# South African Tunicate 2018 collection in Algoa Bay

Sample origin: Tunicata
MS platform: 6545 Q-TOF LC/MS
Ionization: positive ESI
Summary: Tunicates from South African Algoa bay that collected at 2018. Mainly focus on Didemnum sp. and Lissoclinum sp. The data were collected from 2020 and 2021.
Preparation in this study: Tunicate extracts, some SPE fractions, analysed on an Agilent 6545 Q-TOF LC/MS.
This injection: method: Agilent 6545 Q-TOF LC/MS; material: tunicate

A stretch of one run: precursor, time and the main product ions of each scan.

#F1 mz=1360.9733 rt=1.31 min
++++ [>50%]: m/z 454.3287, 907.6488, 908.6525
+++ [15-50%]: m/z 104.1063, 909.6573
++ [4-15%]: m/z 455.3316, 910.6592
+ [<4%]: m/z 468.3418, 557.4282

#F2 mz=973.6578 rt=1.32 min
++++ [>50%]: m/z 520.3367, 973.6581
+++ [15-50%]: m/z 104.1069, 476.3112
++ [4-15%]: m/z 461.2614, 521.3405
+ [<4%]: m/z 86.0964, 105.1100, 417.2346, 469.3428, 498.3577, 512.3696, 522.3422

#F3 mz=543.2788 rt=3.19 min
++++ [>50%]: m/z 147.0143
+++ [15-50%]: m/z 165.0241
++ [4-15%]: m/z 104.1068, 148.0190, 244.9901
+ [<4%]: m/z 86.0957, 166.0278, 184.0753

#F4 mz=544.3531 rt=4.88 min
++++ [>50%]: m/z 104.1067, 544.3516
++ [4-15%]: m/z 105.1108, 184.0730
+ [<4%]: m/z 60.0803, 86.0957, 124.9997, 166.0612

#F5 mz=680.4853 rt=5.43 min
++++ [>50%]: m/z 184.0734, 680.4836
++ [4-15%]: m/z 104.1065
+ [<4%]: m/z 103.0398, 169.1226, 185.0746, 186.0802, 374.3081, 585.3049, 614.2429, 625.3475

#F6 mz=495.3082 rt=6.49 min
++++ [>50%]: m/z 495.3083
++ [4-15%]: m/z 369.2399
+ [<4%]: m/z 104.1066, 184.0726, 370.2421

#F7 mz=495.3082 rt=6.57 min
++++ [>50%]: m/z 55.0544, 57.0680, 60.0437, 69.0699, 71.0861, 85.0392, 94.0641, 95.0857, 113.0580, 124.9988, 136.1098, 137.1311, 149.1392, 184.0722, 189.1429, 196.1692, 209.0794, 209.1301, 247.1445, 312.0262, 313.2673, 327.1706, 369.2381, 375.1956, 495.3089
+++ [15-50%]: m/z 86.0965, 189.0893, 287.1489

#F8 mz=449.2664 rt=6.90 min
++++ [>50%]: m/z 449.2665
++ [4-15%]: m/z 341.2076, 342.2108
+ [<4%]: m/z 69.0683, 71.0849, 94.0733, 97.0637, 101.0960, 106.0683, 129.0543, 138.0641, 177.1609, 237.0350, 341.3011, 387.3210, 415.3541

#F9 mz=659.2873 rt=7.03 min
++++ [>50%]: m/z 659.2867
+ [<4%]: m/z 57.0708, 71.0851, 88.0383, 91.0537, 93.0700, 95.0832, 97.1005, 107.0827, 114.0656, 148.1119, 159.1166, 163.1101, 172.1035, 181.1000, 184.0736, 206.1581, 207.0408, 207.1365, 227.1421, 238.0678, 375.2137, 391.1657, 393.1700, 403.2868, 544.2530, 592.3063, 597.3688

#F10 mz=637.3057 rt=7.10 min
++++ [>50%]: m/z 581.2408, 637.3047
+++ [15-50%]: m/z 525.1765, 582.2449
++ [4-15%]: m/z 57.0687, 147.0795, 280.1488, 337.0218, 583.2468
+ [<4%]: m/z 123.1150, 133.1000, 143.1075, 184.0733, 189.1636, 210.2213, 271.2019, 312.1350, 352.2865, 419.1725, 433.3474, 456.2555, 526.1468, 545.3082, 573.4221, 621.4069

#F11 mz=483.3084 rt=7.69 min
++++ [>50%]: m/z 343.2231, 483.3072
+++ [15-50%]: m/z 344.2272
++ [4-15%]: m/z 104.1073, 184.0704
+ [<4%]: m/z 55.0539, 60.0816, 71.0853, 72.0876, 81.0705, 95.0485, 97.0999, 136.0830, 171.1177, 181.9621, 214.0498, 251.1047, 285.1441, 345.2309, 451.2810, 452.2786

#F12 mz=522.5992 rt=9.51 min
++++ [>50%]: m/z 522.6005
+ [<4%]: m/z 57.0699, 71.0854

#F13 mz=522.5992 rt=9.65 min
++++ [>50%]: m/z 522.6001
+ [<4%]: m/z 57.0700, 71.0852, 85.1005

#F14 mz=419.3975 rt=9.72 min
++++ [>50%]: m/z 71.0843, 149.0237
+++ [15-50%]: m/z 57.0708, 153.0700, 235.1481
++ [4-15%]: m/z 86.1057, 186.0483, 235.0159, 263.0855

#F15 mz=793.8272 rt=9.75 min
++++ [>50%]: m/z 397.4205, 398.4206
++ [4-15%]: m/z 399.4221

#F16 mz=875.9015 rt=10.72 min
++++ [>50%]: m/z 425.4459, 451.4617
+++ [15-50%]: m/z 426.4492, 452.4649
++ [4-15%]: m/z 453.4671
+ [<4%]: m/z 427.4537

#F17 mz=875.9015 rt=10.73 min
++++ [>50%]: m/z 425.4459, 451.4619
+++ [15-50%]: m/z 426.4498, 452.4646
++ [4-15%]: m/z 57.0697, 158.1898, 186.2212, 214.2521, 240.2685, 268.2992, 427.4518, 453.4688
+ [<4%]: m/z 71.0864

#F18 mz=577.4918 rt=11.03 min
++++ [>50%]: m/z 347.3033, 419.3603
+++ [15-50%]: m/z 277.2232, 292.2483, 348.3068, 375.3345, 389.3492, 390.3583, 391.3631, 420.3637, 435.3541, 531.4837
++ [4-15%]: m/z 208.1531, 221.1613, 222.1673, 249.1925, 263.2088, 291.2392, 305.2561, 306.2600, 319.2718, 333.2877, 334.2910, 361.3174, 392.3642, 421.3642, 436.3547, 532.4882

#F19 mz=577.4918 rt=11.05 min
++++ [>50%]: m/z 390.3559, 419.3610, 420.3651
+++ [15-50%]: m/z 208.1554, 221.1624, 291.2393, 292.2475, 305.2559, 306.2613, 347.3009, 348.3062, 375.3340, 389.3488, 391.3617, 435.3548, 436.3577, 531.4858, 532.4915
++ [4-15%]: m/z 152.0917, 194.1369, 249.1940, 278.2294, 319.2706, 333.2863, 361.3192, 362.3249, 376.3382, 418.3469

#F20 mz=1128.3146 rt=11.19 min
++++ [>50%]: m/z 355.0685, 429.0887, 1128.3141
+++ [15-50%]: m/z 221.0843, 281.0511, 295.1020, 356.0696, 430.0886, 431.0869, 503.1060
++ [4-15%]: m/z 282.0482, 296.1023, 341.0157, 357.0684, 369.1216, 504.1121, 577.1232, 579.1182, 1112.2855, 1113.2834
+ [<4%]: m/z 147.0639, 207.0295, 223.0891, 283.0520, 373.1002, 505.1064, 578.1295, 651.1443

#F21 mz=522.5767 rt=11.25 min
++++ [>50%]: m/z 57.0704, 71.0840
+++ [15-50%]: m/z 55.0545, 81.0698, 85.0999, 101.0568, 111.1172, 158.1539, 186.1822, 196.2047, 240.2306, 264.2687, 296.2884

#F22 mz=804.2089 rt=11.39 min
++++ [>50%]: m/z 281.0508, 341.0545, 355.0691, 804.2064
+++ [15-50%]: m/z 207.0681, 221.0829, 281.0850, 282.0502, 341.0171, 342.0533, 356.0702, 357.0688, 415.0362, 415.0696, 429.0865, 430.0893, 503.1071
++ [4-15%]: m/z 73.0467, 147.0647, 209.0653, 267.0356, 489.0571, 489.0877, 490.0918, 504.1075, 505.1043, 564.1119, 565.1045

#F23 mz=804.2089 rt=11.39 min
++++ [>50%]: m/z 73.0463, 147.0647, 281.0507, 341.0174, 355.0691
+++ [15-50%]: m/z 148.0649, 207.0313, 207.0686, 221.0835, 266.9977, 267.0349, 282.0512, 283.0473, 326.9638, 341.0521, 342.0167, 342.0539, 343.0158, 356.0717, 400.9829, 415.0375
++ [4-15%]: m/z 208.0306, 222.0849, 223.0809, 267.9988, 357.0681, 401.9842, 416.0354

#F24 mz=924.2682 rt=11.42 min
++++ [>50%]: m/z 355.0689
+++ [15-50%]: m/z 73.0463, 223.0627, 266.9976, 281.0502, 341.0173, 342.0186, 343.0154, 356.0703, 357.0688, 371.1011, 429.0875
++ [4-15%]: m/z 59.0491, 147.0639, 207.0305, 221.0825, 224.0625, 267.9976, 282.0514, 297.0836, 372.1019, 430.0892, 431.0881
+ [<4%]: m/z 222.0831, 268.9962, 283.0513, 358.0669, 373.0999

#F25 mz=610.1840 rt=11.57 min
++++ [>50%]: m/z 355.0694, 592.5839
+++ [15-50%]: m/z 56.0492, 89.0411, 221.0835, 281.0508, 356.0699, 357.0691, 593.5867
++ [4-15%]: m/z 73.0463, 147.0639, 222.0839, 264.2670, 266.9970, 282.0503, 371.0988, 400.9859, 415.0330, 575.5566, 576.5568, 594.5891, 610.1815
+ [<4%]: m/z 323.2751, 358.0674, 416.0370, 417.0313, 489.0547, 490.0546

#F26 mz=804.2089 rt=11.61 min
++++ [>50%]: m/z 73.0463, 281.0501, 341.0164
+++ [15-50%]: m/z 147.0638, 207.0320, 207.0673, 208.0676, 221.0833, 266.9972, 267.9972, 282.0512, 283.0462, 326.9641, 341.0521, 355.0694, 402.0179, 415.0340
++ [4-15%]: m/z 89.0396, 133.0876, 267.0332, 327.0010, 328.0026, 342.0145, 343.0139, 356.0671, 400.9868, 416.0296, 429.0815

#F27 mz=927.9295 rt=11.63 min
++++ [>50%]: m/z 475.4597
+++ [15-50%]: m/z 453.4767, 476.4625, 479.4932
++ [4-15%]: m/z 477.4664
+ [<4%]: m/z 927.9258

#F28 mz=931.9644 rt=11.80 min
++++ [>50%]: m/z 453.4778, 479.4934
+++ [15-50%]: m/z 454.4806, 480.4958
++ [4-15%]: m/z 455.4840, 481.4975
+ [<4%]: m/z 931.9592

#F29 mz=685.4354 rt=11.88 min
++++ [>50%]: m/z 685.4349

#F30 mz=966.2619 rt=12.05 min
++++ [>50%]: m/z 73.0468, 147.0646, 221.0838, 281.0510, 341.0177
+++ [15-50%]: m/z 207.0317, 266.9991, 282.0513, 342.0176
++ [4-15%]: m/z 74.0481, 148.0653, 208.0323, 209.0297, 222.0846, 267.9988, 268.9938, 283.0480, 326.9657, 343.0137, 355.0694, 400.9835
+ [<4%]: m/z 149.0639, 207.0652, 223.0805, 324.9865, 327.9685, 356.0709, 415.0342

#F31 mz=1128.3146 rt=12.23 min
++++ [>50%]: m/z 221.0841, 281.0504, 355.0691, 429.0880
+++ [15-50%]: m/z 147.0650, 207.0324, 222.0841, 282.0506, 295.1028, 341.0177, 342.0173, 356.0707, 357.0660, 415.0347, 430.0880, 431.0869, 503.1063
++ [4-15%]: m/z 73.0460, 208.0305, 223.0803, 266.9987, 283.0488, 296.1039, 369.1200, 370.1187, 400.9844, 416.0340, 504.1058

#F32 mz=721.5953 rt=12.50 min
++++ [>50%]: m/z 721.5942
+ [<4%]: m/z 67.0554, 199.1891, 203.1414, 267.2083, 306.2747, 454.4613, 493.3499, 686.6874, 703.5876

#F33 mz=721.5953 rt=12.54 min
++++ [>50%]: m/z 721.5935
+ [<4%]: m/z 69.0333, 117.0905, 133.0872, 155.1049, 215.0856, 324.2363, 388.2509, 392.3579, 393.2774, 429.0883, 570.4594, 689.4545, 705.6141, 708.4532

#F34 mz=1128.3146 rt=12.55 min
++++ [>50%]: m/z 355.0699, 429.0876, 1128.3157
+++ [15-50%]: m/z 221.0837, 281.0508, 295.1023, 356.0735, 430.0906, 431.0846, 503.1075
++ [4-15%]: m/z 222.0810, 282.0493, 283.0469, 298.0945, 341.0169, 357.0687, 369.1180, 371.1109, 504.1061, 577.1235, 579.1252, 651.1459, 652.1459, 1112.2878, 1113.2870
+ [<4%]: m/z 415.0379, 505.1109, 1114.2820

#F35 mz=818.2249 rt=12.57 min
++++ [>50%]: m/z 73.0469, 147.0650, 221.0834, 281.0511, 355.0692
+++ [15-50%]: m/z 207.0314, 222.0864, 266.9986, 282.0500, 341.0168, 356.0726, 357.0691, 415.0355
++ [4-15%]: m/z 74.0475, 148.0656, 267.9966, 268.9980, 283.0505, 326.9647, 327.9650, 341.0503, 342.0169, 343.0165, 358.0663, 400.9863, 401.9817, 416.0352, 431.0862

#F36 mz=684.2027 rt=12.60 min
++++ [>50%]: m/z 429.0877
+++ [15-50%]: m/z 221.0846, 341.0164, 355.0708, 356.0690, 430.0894, 431.0871, 684.1987
++ [4-15%]: m/z 73.0472, 207.0303, 222.0849, 281.0492, 295.1015, 342.0149, 343.0154, 357.0707, 400.9822, 432.0876
+ [<4%]: m/z 125.1316, 147.0661, 264.2667, 283.0465, 284.0474, 358.0728, 373.0924, 445.1181, 489.0526, 491.0531

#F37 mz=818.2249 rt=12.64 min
++++ [>50%]: m/z 355.0699
+++ [15-50%]: m/z 221.0837, 281.0500, 282.0511, 356.0701, 357.0684, 818.2238
++ [4-15%]: m/z 147.0644, 222.0845, 283.0486, 295.1025, 341.0165, 415.0359, 429.0878, 430.0883, 431.0854, 503.1068, 504.1060, 505.1062, 577.1251
+ [<4%]: m/z 341.0535, 416.0370, 417.0356, 506.1032, 578.1241, 579.1220

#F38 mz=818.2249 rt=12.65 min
++++ [>50%]: m/z 355.0703
+++ [15-50%]: m/z 221.0838, 281.0508, 356.0703, 357.0672, 429.0883, 503.1064, 818.2244
++ [4-15%]: m/z 222.0852, 282.0511, 295.1021, 341.0164, 430.0890, 504.1071, 505.1055, 577.1252
+ [<4%]: m/z 73.0463, 147.0644, 207.0309, 223.0802, 283.0489, 358.0671, 369.1217, 415.0362, 431.0879, 578.1240

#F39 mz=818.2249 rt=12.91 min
++++ [>50%]: m/z 355.0702
+++ [15-50%]: m/z 221.0836, 281.0509, 356.0710, 357.0677, 429.0879, 818.2220
++ [4-15%]: m/z 147.0656, 282.0498, 295.1056, 341.0176, 358.0680, 415.0349, 430.0893, 503.1071, 504.1075
+ [<4%]: m/z 73.0470, 207.0298, 208.0311, 222.0868, 223.0839, 266.9983, 296.1013, 341.0525, 371.1207, 431.0869, 505.1068, 639.0884

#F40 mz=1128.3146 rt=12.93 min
++++ [>50%]: m/z 73.0466, 147.0648, 207.0316, 221.0842, 281.0504, 341.0173
+++ [15-50%]: m/z 222.0847, 266.9979, 282.0507, 342.0185, 355.0703, 356.0692
++ [4-15%]: m/z 74.0461, 148.0657, 208.0321, 223.0794, 267.9996, 268.9958, 283.0468, 326.9640, 343.0146, 357.0669, 400.9831, 401.9843, 415.0356, 416.0386, 429.0871, 430.0874

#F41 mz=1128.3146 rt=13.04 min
++++ [>50%]: m/z 73.0466, 147.0648, 221.0838, 281.0511, 341.0167, 355.0695
+++ [15-50%]: m/z 207.0313, 222.0845, 266.9985, 342.0172, 356.0706
++ [4-15%]: m/z 74.0483, 148.0663, 208.0321, 209.0289, 223.0814, 268.0003, 282.0511, 283.0472, 324.9828, 326.9657, 327.9675, 343.0155, 357.0667, 400.9827, 401.9832, 415.0364, 429.0868

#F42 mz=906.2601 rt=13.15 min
++++ [>50%]: m/z 355.0697, 429.0886
+++ [15-50%]: m/z 221.0834, 281.0499, 356.0696, 430.0893, 431.0872, 906.2601
++ [4-15%]: m/z 222.0852, 282.0519, 295.1020, 341.0181, 357.0673, 358.0653, 503.1059
+ [<4%]: m/z 73.0470, 147.0645, 207.0315, 223.0809, 296.0998, 369.1214, 416.0345, 432.0887, 504.1064, 505.1065, 577.1236, 651.1439, 889.2317

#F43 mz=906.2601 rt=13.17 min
++++ [>50%]: m/z 355.0690, 429.0880, 906.2557
+++ [15-50%]: m/z 221.0845, 281.0512, 356.0700, 430.0887, 431.0858
++ [4-15%]: m/z 73.0454, 147.0665, 207.0304, 222.0843, 282.0500, 295.1012, 341.0194, 357.0662, 369.1194, 432.0893, 503.1037, 504.1062
+ [<4%]: m/z 223.0802, 296.1077, 297.1066, 342.0185, 415.0360, 481.5059, 505.1090, 578.1299

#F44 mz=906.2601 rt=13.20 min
++++ [>50%]: m/z 429.0886
+++ [15-50%]: m/z 221.0854, 281.0504, 295.1018, 355.0697, 356.0714, 357.0661, 430.0864, 431.0873, 906.2570
++ [4-15%]: m/z 147.0654, 207.0315, 222.0841, 283.0465, 296.1020, 341.0164, 342.0190, 369.1212, 372.0991, 425.4420, 432.0880, 481.5032, 503.1044, 505.0992, 506.0988, 653.1393, 890.2228
+ [<4%]: m/z 133.0840

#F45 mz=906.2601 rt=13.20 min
++++ [>50%]: m/z 73.0462, 207.0327, 221.0839, 281.0517, 341.0171, 355.0676
+++ [15-50%]: m/z 147.0658, 222.0839, 266.9985, 342.0181, 356.0690, 429.0874, 430.0900
++ [4-15%]: m/z 208.0323, 223.0605, 223.0809, 282.0498, 283.0461, 295.1032, 326.9634, 343.0171, 357.0679, 400.9833, 415.0352, 416.0312, 417.0288, 425.4443, 431.0860

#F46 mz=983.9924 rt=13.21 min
++++ [>50%]: m/z 481.5099, 507.5248
+++ [15-50%]: m/z 503.4907
++ [4-15%]: m/z 504.4944
+ [<4%]: m/z 505.4962, 983.9913

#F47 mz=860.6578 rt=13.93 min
++++ [>50%]: m/z 860.6569
+ [<4%]: m/z 163.1452, 232.1659, 247.1320, 252.2400, 267.0378, 295.1045, 303.1706, 355.0722, 393.3450, 409.3453, 415.0774, 425.4397, 429.0894, 474.9954, 482.3841, 489.0587, 490.3293, 575.5039, 578.5853, 591.5266, 610.5695, 624.2892, 652.6390, 688.3762, 830.5747, 843.6934, 847.6210

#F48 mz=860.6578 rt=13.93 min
++++ [>50%]: m/z 860.6575
+++ [15-50%]: m/z 73.0475, 185.0415, 311.2920, 432.3797
++ [4-15%]: m/z 83.0111, 95.0089, 112.0107, 157.0480, 203.0512, 207.0302, 207.0653, 217.1915, 221.0810, 266.9988, 281.0464, 283.2627, 324.9864, 326.9644, 341.0181, 388.9570, 418.3661, 433.3842, 460.9455, 461.2824, 494.3064, 495.3081, 665.4708

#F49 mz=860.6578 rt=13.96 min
++++ [>50%]: m/z 860.6580
+ [<4%]: m/z 125.0970, 152.0692, 157.0459, 175.1302, 197.0796, 221.0858, 223.7531, 254.2522, 267.0319, 267.0709, 277.2138, 281.0502, 283.0223, 341.0523, 355.0708, 401.0509, 415.0758, 429.0894, 453.4098, 460.9508, 475.0373, 489.0589, 535.0020, 541.2970, 563.0757, 577.1222, 587.4282

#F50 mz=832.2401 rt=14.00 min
++++ [>50%]: m/z 355.0693
+++ [15-50%]: m/z 221.0831, 281.0502, 356.0702, 357.0681, 429.0860, 832.2398
++ [4-15%]: m/z 282.0510, 283.0472, 415.0338, 430.0887, 431.0857, 503.1059, 504.1053, 505.1037, 577.1272
+ [<4%]: m/z 73.0451, 147.0644, 207.0319, 222.0856, 297.1006, 341.0166, 358.0681, 369.1213, 578.1222, 579.1261

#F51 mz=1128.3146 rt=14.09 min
++++ [>50%]: m/z 221.0839, 281.0515, 355.0692, 429.0882
+++ [15-50%]: m/z 147.0645, 207.0312, 222.0849, 282.0504, 295.1035, 341.0163, 356.0702, 430.0889, 431.0853
++ [4-15%]: m/z 73.0471, 208.0335, 223.0796, 266.9985, 283.0462, 342.0167, 343.0189, 357.0666, 369.1222, 415.0377, 417.0334, 489.0536, 503.1083, 504.1071, 505.1048
